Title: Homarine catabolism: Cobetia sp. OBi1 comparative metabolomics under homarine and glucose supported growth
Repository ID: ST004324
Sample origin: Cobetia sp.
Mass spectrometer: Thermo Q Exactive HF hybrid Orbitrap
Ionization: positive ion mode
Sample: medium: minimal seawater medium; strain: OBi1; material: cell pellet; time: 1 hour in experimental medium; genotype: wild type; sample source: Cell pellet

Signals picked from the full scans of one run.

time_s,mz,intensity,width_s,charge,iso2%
5,214.090,1.6e7,4,1,4
5,123.055,3.4e6,3,-,-
5,231.116,2.4e6,3,1,4
5,110.060,1.2e6,3,-,-
5,61.040,1.1e6,3,-,-
5,102.092,7.8e5,4,-,-
5,228.069,7.6e5,4,-,-
5,100.076,7.6e5,45,-,-
5,95.050,6.7e5,4,-,-
5,89.035,3.6e5,4,-,-
5,124.087,3.1e5,3,-,-
5,212.074,3.1e5,4,-,-
5,149.023,2.9e5,4,-,-
5,124.039,2.2e5,4,-,-
5,75.056,2.0e5,5,-,-
5,84.045,1.6e5,3,-,-
5,99.056,1.5e5,3,-,-
5,170.027,1.5e5,6,-,-
5,144.066,1.2e5,5,-,-
6,74.097,9.0e7,3,1,-
6,113.108,6.8e7,3,1,-
6,111.092,5.8e7,3,1,-
6,72.081,4.0e7,3,1,-
6,115.123,2.7e7,3,-,-
6,139.123,2.4e7,3,-,-
6,88.076,1.5e7,3,1,-
6,157.134,1.5e7,3,-,-
6,96.081,1.4e7,3,-,-
6,114.092,8.5e6,3,1,-
6,132.102,6.6e6,3,1,-
6,184.181,6.2e6,3,-,-
6,112.076,5.6e6,3,1,-
6,116.107,5.3e6,3,-,-
6,98.097,5.0e6,3,-,-
6,141.139,3.8e6,3,-,-
6,100.113,3.6e6,3,-,-
6,158.165,3.0e6,3,-,-
6,70.066,2.9e6,3,1,-
6,102.128,2.5e6,3,1,-
6,130.086,2.4e6,3,-,-
6,87.092,2.0e6,6,1,-
6,210.197,1.9e6,3,-,-
6,60.045,1.6e6,4,1,-
6,156.150,1.3e6,3,-,-
6,131.118,1.2e6,15,1,-
6,140.107,1.1e6,3,-,-
6,97.077,1.1e6,3,-,-
6,158.118,7.4e5,3,-,-
6,86.061,6.7e5,4,-,-
6,80.050,5.5e5,10,1,-
6,144.138,4.9e5,3,-,-
6,174.113,4.0e5,4,-,-
6,90.092,3.6e5,6,-,-
6,142.123,3.5e5,3,-,-
6,86.097,3.1e5,3,-,-
6,155.118,2.6e5,3,-,-
6,137.107,2.4e5,3,-,-
6,154.134,1.8e5,3,-,-
6,172.097,1.7e5,3,-,-
6,140.120,1.6e5,3,-,-
6,128.144,1.6e5,3,-,-
6,118.123,1.6e5,3,-,-
6,129.102,1.5e5,4,-,-
6,122.097,1.5e5,136,-,-
6,73.077,1.4e5,5,-,-
6,145.097,1.4e5,4,-,-
6,84.081,1.3e5,6,-,-
6,127.123,1.3e5,4,-,-
6,143.118,1.2e5,3,-,-
6,93.022,1.0e5,10,-,-
7,94.066,6.8e5,16,-,-
7,125.108,3.7e5,4,-,-
7,99.092,2.9e5,4,-,-
7,324.077,2.2e5,7,-,-
7,128.954,1.7e5,4,-,-
7,117.139,1.5e5,5,-,-
8,89.108,2.8e5,75,-,-
8,166.015,1.0e5,3,-,-
9,138.055,2.5e6,10,1,-
9,85.077,5.3e5,9,-,-
9,194.085,2.0e5,25,-,-
9,339.264,1.6e5,19,1,-
11,296.046,2.5e6,43,1,-
11,341.104,7.2e5,26,1,-
11,284.197,2.7e5,22,-,-
12,309.041,3.1e5,92,1,-
12,269.035,2.0e5,43,-,-
12,354.099,1.2e5,90,-,-
29,214.090,3.2e6,16,1,4
29,118.065,9.4e5,16,1,-
29,231.116,4.7e5,14,1,4
29,259.148,1.8e5,14,1,-
36,171.149,1.2e5,297,-,-
69,234.077,1.6e5,71,1,-
83,752.544,8.5e5,7,1,11
83,738.528,5.3e5,7,1,15
83,764.544,5.1e5,7,1,-
83,792.575,4.9e5,7,1,16
83,778.560,4.1e5,7,1,-
83,780.575,3.0e5,7,1,14
83,766.559,2.6e5,7,1,13
83,563.504,1.6e5,7,1,-
83,549.488,1.1e5,7,1,-
83,820.607,1.0e5,7,1,-
85,265.004,1.6e5,91,-,-
86,716.523,7.1e5,9,1,30
86,690.507,7.0e5,10,1,14
86,730.539,5.6e5,10,1,20
86,704.523,3.1e5,11,1,-
86,744.554,1.4e5,11,1,25
86,756.518,1.4e5,9,1,-
88,682.364,1.7e5,6,1,8
88,654.332,1.5e5,6,1,7
88,447.347,1.1e5,7,1,-
89,436.342,7.1e5,7,1,5
89,391.284,5.2e5,6,1,4
89,149.023,2.3e5,10,1,-
89,492.405,1.5e5,8,1,-
89,844.510,1.1e5,10,1,18
91,812.656,3.2e5,12,1,21
92,840.687,2.1e5,12,1,20
93,460.270,3.0e5,12,1,-
93,415.212,1.3e5,12,1,-
93,473.265,1.1e5,10,1,-
94,432.238,3.3e5,11,1,5
105,163.133,1.1e5,75,1,-
105,322.186,1.1e5,6,1,-
109,244.191,1.7e5,7,1,-
109,226.180,1.4e5,7,1,-
109,289.249,1.2e5,7,1,-
115,302.196,1.3e5,8,1,-
116,344.228,1.4e5,8,1,-
119,300.202,1.2e5,7,1,-
123,239.149,1.5e5,8,1,-
130,195.123,5.5e5,6,1,-
130,114.092,5.2e5,11,1,-
130,212.149,1.1e5,6,-,-
135,239.139,2.7e5,7,1,-
135,341.093,2.0e5,5,1,-
136,202.180,3.0e5,6,1,-
137,151.097,4.4e5,4,1,4
137,168.123,3.3e5,4,-,-
137,287.136,2.2e5,4,-,-
137,359.243,2.0e5,5,-,-
137,135.097,1.3e5,5,1,-
138,314.185,2.0e5,5,-,-
138,124.087,1.8e5,5,1,-
138,625.314,1.7e5,16,1,-
138,654.268,1.4e5,6,1,-
138,71.061,1.0e5,20,-,-
138,170.118,1.0e5,5,-,-
139,212.095,1.8e6,309,1,-
139,104.071,1.4e6,168,1,-
139,171.113,7.8e5,113,1,-
139,190.108,1.8e5,32,1,-
139,125.071,1.2e5,15,-,-
143,234.077,2.0e5,116,-,-
144,106.087,1.5e5,296,-,-
145,144.982,3.9e6,64,-,-
147,162.009,1.1e5,63,-,-
148,146.980,1.7e6,64,1,-
148,233.915,1.1e6,28,1,93
148,237.911,2.2e5,28,1,-
148,324.846,1.2e5,19,-,-
149,149.014,1.9e5,84,-,-
149,145.986,1.7e5,47,-,-
149,355.934,1.6e5,124,-,-
158,353.936,3.7e5,124,1,-
161,123.055,2.1e5,20,1,-
172,167.093,1.4e5,29,-,-
206,171.084,1.9e6,22,1,1
206,153.074,8.9e5,22,1,-
212,124.039,1.5e5,30,-,-
215,170.081,5.2e5,13,-,-
217,252.109,1.4e6,31,1,-
217,136.062,5.5e5,31,1,-
224,276.108,1.2e6,34,1,2
224,321.166,8.1e5,33,-,-
224,150.113,2.0e5,16,1,-
224,138.055,1.9e5,77,1,-
224,334.161,1.1e5,36,1,-
227,322.169,1.2e5,32,-,-
229,154.098,2.6e5,27,1,-
232,181.127,1.2e5,8,1,-
233,191.049,2.4e5,44,1,-
233,230.248,1.2e5,16,1,-
260,112.062,1.6e5,11,-,-
262,87.092,2.3e5,42,-,-
265,268.015,1.6e5,220,-,-
265,276.196,1.2e5,306,-,-
265,250.988,1.1e6,216,-,-
267,383.153,1.9e5,38,-,-
267,269.102,1.9e5,10,-,-
267,292.014,1.4e5,210,-,-
272,275.094,1.1e5,30,-,-
273,563.143,1.3e5,35,1,-
275,62.061,2.6e5,62,-,-
276,269.102,2.5e5,17,-,-
276,141.113,1.4e5,27,1,-
277,268.104,2.5e7,32,1,1
277,273.089,1.0e7,32,1,-
277,272.092,2.8e5,32,-,-
279,92.037,4.8e5,310,-,-
279,118.065,3.5e5,4,-,-
279,233.915,1.8e5,50,-,-
284,235.913,1.4e5,52,-,-
285,87.092,2.2e5,30,-,-
285,479.192,1.2e5,30,-,-
287,160.062,1.3e5,25,-,-
288,274.274,1.4e5,315,1,-
289,141.047,5.6e6,26,1,-
289,220.118,1.9e5,64,1,-
291,136.062,3.5e7,24,1,-
291,137.059,6.5e5,24,1,-
291,119.035,1.9e5,27,-,-
293,140.050,1.6e5,26,-,-
294,166.086,3.2e6,27,1,-
294,120.081,1.8e6,28,1,-
294,386.042,2.1e5,25,-,-
294,431.100,1.9e5,26,1,-
295,103.055,1.5e5,26,1,-
300,257.113,1.9e5,26,1,-
304,118.065,3.4e5,41,-,-
304,70.066,2.2e5,42,-,-
305,367.094,2.2e5,172,-,-
305,174.136,1.5e5,28,1,-
313,273.109,5.5e5,8,-,-
313,410.137,2.6e5,9,-,-
313,60.064,1.7e5,65,-,-
314,405.152,5.8e5,13,1,-
314,176.011,1.1e5,9,-,-
315,160.037,7.4e5,55,-,-
315,308.160,1.5e5,22,-,-
319,138.474,1.3e5,6,-,-
320,298.088,1.7e5,18,-,-
320,130.159,1.6e5,315,-,-
320,137.638,1.5e5,5,-,-
321,92.037,5.0e5,299,-,-
322,227.035,1.6e5,13,-,-
323,95.025,1.3e5,19,-,-
326,138.140,4.3e5,6,-,-
327,114.092,1.1e5,5,-,-
328,211.144,2.1e5,34,-,-
328,97.048,1.3e5,16,-,-
328,137.634,1.0e6,33,-,-
328,138.477,9.5e5,30,-,-
330,142.077,1.1e6,43,-,-
330,91.042,3.8e5,41,-,-
330,79.042,2.6e5,18,-,-
332,227.031,2.2e5,13,-,-
333,81.045,1.2e5,13,-,-
335,138.205,2.8e5,14,-,-
336,93.058,1.2e6,27,-,-
337,138.474,2.3e5,5,-,-
337,368.161,1.7e5,25,-,-
338,196.108,1.9e7,50,1,-
338,78.035,5.9e5,31,-,-
338,98.091,3.0e5,15,-,-
338,152.070,1.5e5,9,-,-
338,60.045,1.2e5,31,-,-
339,138.055,9.3e8,43,1,-
339,275.103,9.2e7,27,1,2
339,141.074,1.6e7,44,-,-
339,142.080,5.3e6,43,1,-
339,231.113,3.7e6,28,1,-
339,139.052,3.7e6,43,1,-
339,95.069,3.5e6,30,-,-
339,187.123,3.1e6,29,-,-
339,278.122,3.0e6,27,-,-
339,119.061,2.9e6,40,1,-
339,279.128,1.1e6,27,1,-
339,412.150,5.0e5,15,1,-
339,199.127,4.0e5,42,-,-
339,197.105,2.7e5,35,-,-
340,96.045,1.8e6,41,-,-
340,137.047,2.5e5,38,-,-
340,349.143,2.1e5,35,-,-
340,190.142,1.5e5,14,-,-
340,571.180,1.0e5,7,-,-
341,92.050,3.0e5,28,-,-
342,94.066,5.3e7,32,1,-
342,188.126,4.1e5,27,-,-
342,95.063,2.2e5,29,-,-
342,234.132,1.5e5,25,-,-
343,97.084,9.8e5,32,-,-
343,110.060,5.7e5,128,-,-
344,98.091,2.8e5,11,-,-
346,93.058,1.2e6,13,-,-
347,137.935,3.4e5,11,-,-
348,138.477,6.7e5,12,-,-
348,78.035,5.0e5,15,-,-
348,138.140,4.9e5,9,-,-
348,141.062,3.5e5,38,-,-
350,137.903,3.3e5,43,-,-
350,405.152,1.5e5,10,-,-
350,80.050,1.5e5,38,-,-
350,138.116,1.4e5,8,-,-
350,97.048,1.2e5,19,-,-
351,84.064,4.2e5,419,-,-
352,137.991,1.1e5,9,-,-
353,137.936,2.8e5,14,-,-
353,227.028,1.6e5,8,-,-
356,138.175,2.8e5,9,-,-
356,138.205,1.3e5,8,-,-
357,297.085,9.8e5,49,-,-
360,308.161,1.5e5,25,-,-
367,268.104,1.2e5,40,-,-
369,235.913,1.9e5,85,-,-
370,161.092,2.6e5,32,-,-
370,136.062,1.7e5,66,-,-
370,131.118,1.5e5,145,-,-
371,274.274,1.2e5,146,-,-
374,157.134,1.2e5,91,-,-
375,296.046,8.0e5,151,-,-
375,96.081,2.0e5,194,-,-
375,341.104,1.9e5,90,1,-
380,233.915,2.0e5,88,-,-
380,355.934,1.0e5,94,-,-
381,112.062,1.8e5,4,-,-
382,75.100,1.4e5,211,-,-
385,137.046,2.6e6,26,-,-
385,182.104,2.4e5,26,1,-
388,353.936,2.2e5,92,-,-
389,159.028,1.8e5,26,1,-
397,144.982,1.7e6,138,-,-
402,132.102,8.5e5,53,-,-
402,146.980,7.6e5,136,-,-
402,239.139,1.5e5,178,-,-
402,89.108,1.4e5,38,-,-
403,228.098,4.3e5,20,-,-
403,455.189,1.6e5,15,-,-
413,113.108,1.2e6,192,1,-
415,344.139,1.4e5,13,1,-
418,153.077,1.2e6,14,1,5
419,150.058,7.7e5,28,-,-
419,136.051,2.5e5,27,1,-
419,115.123,2.4e5,178,-,-
419,133.032,1.6e5,29,-,-
419,127.073,1.4e5,125,-,-
424,112.051,3.0e6,38,1,-
425,117.049,1.0e7,18,1,1
425,233.090,7.3e5,14,1,3
425,228.092,3.5e5,14,1,-
425,116.052,2.4e5,17,-,-
425,139.030,2.2e5,20,-,-
427,86.097,2.4e5,27,-,-
427,87.094,2.0e5,10,1,-
427,89.108,1.5e5,40,-,-
428,133.099,5.8e5,23,1,-
430,87.094,2.1e5,12,-,-
431,111.092,3.0e5,158,-,-
431,234.077,2.5e5,81,1,-
431,87.092,1.9e5,61,-,-
431,309.041,1.8e5,151,-,-
431,259.104,1.7e5,18,1,-
432,88.076,1.4e6,154,-,-
437,60.064,1.6e5,37,-,-
437,119.992,1.6e5,18,-,-
438,104.071,1.7e6,140,-,-
438,62.061,4.8e5,40,-,-
439,181.011,5.4e7,18,1,-
439,180.008,9.4e5,18,-,-
439,171.113,8.6e5,173,-,-
439,64.016,2.4e5,32,-,-
439,86.061,1.2e5,167,-,-
439,115.948,1.2e5,17,-,-
440,258.181,3.4e5,48,1,-
445,190.107,2.6e5,99,-,-
446,123.097,9.3e5,18,-,-
446,205.097,2.6e5,23,-,-
446,182.153,2.2e5,18,-,-
446,188.071,2.2e5,23,1,-
447,124.100,3.6e7,18,-,-
447,126.104,1.6e5,17,-,-
450,123.103,3.0e5,18,-,-
450,130.159,1.9e5,196,-,-
460,152.057,7.0e5,19,-,-
460,268.104,2.6e5,20,1,-
461,137.046,1.0e6,20,1,-
461,118.065,4.2e5,123,-,-
461,269.088,2.6e5,20,1,-
461,112.062,1.5e5,12,-,-
467,139.143,2.4e5,25,1,-
484,139.123,2.4e5,208,-,-
486,111.056,1.2e5,20,-,-
487,159.077,6.2e5,14,1,-
487,141.066,4.8e5,14,1,-
492,113.054,3.7e5,17,-,-
492,87.092,1.5e5,7,-,-
496,112.051,8.3e6,17,-,-
496,244.093,4.8e6,16,1,1
496,487.179,1.2e6,14,1,-
496,157.097,8.2e5,15,1,-
496,266.075,5.0e5,19,1,-
497,87.092,1.5e5,63,-,-
498,72.081,8.7e5,32,-,-
500,118.086,6.0e6,52,1,-
500,367.094,2.9e5,134,-,-
501,398.140,2.9e5,12,1,-
501,395.142,1.1e5,12,1,-
